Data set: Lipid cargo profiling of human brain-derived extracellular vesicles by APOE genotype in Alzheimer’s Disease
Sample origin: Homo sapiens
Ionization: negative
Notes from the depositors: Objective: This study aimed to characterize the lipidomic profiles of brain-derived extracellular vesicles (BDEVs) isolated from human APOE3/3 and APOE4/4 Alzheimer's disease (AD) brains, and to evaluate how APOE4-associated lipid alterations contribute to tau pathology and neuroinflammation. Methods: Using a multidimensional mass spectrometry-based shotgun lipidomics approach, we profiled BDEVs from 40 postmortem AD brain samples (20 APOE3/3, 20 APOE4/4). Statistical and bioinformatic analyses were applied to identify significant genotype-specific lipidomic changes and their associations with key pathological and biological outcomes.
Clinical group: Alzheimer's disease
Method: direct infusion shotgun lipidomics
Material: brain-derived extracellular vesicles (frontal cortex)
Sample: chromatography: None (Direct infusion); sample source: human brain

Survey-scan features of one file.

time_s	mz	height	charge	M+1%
114	699.479	1.0e5	1	70
114	898.509	1.0e5	-	-
114	566.442	9.8e4	-	-
114	914.640	9.8e4	-	-
114	693.445	9.1e4	-	-
114	634.949	8.2e4	-	-
114	655.334	8.1e4	-	-
114	723.498	7.8e4	-	-
114	804.955	7.7e4	-	-
114	698.973	6.9e4	-	-
114	603.476	6.6e4	-	-
114	937.943	5.7e4	-	-
116	670.943	7.3e4	-	-
116	904.652	6.2e4	-	-
116	786.932	4.2e4	-	-
116	658.951	3.8e4	-	-
116	703.507	3.8e4	-	-
116	909.427	3.2e4	-	-
116	588.956	8.6e4	-	-
116	567.436	7.3e4	-	-
116	886.924	7.3e4	-	-
116	688.950	7.1e4	-	-
116	954.843	4.7e4	-	-
116	956.924	4.4e4	-	-
116	826.490	4.2e4	-	-
116	669.579	3.7e4	-	-
116	557.321	3.7e4	-	-
116	622.373	3.5e4	-	-
117	796.599	3.7e4	-	-
119	990.926	3.1e4	-	-
120	750.937	4.2e4	-	-
120	756.937	3.9e4	-	-
120	740.943	3.1e4	-	-
121	904.951	3.7e4	-	-
121	810.946	3.1e4	-	-
121	902.841	2.7e4	-	-
121	819.519	1.8e5	-	-
121	904.654	1.7e5	-	-
121	713.997	1.7e5	-	-
121	863.640	1.6e5	-	-
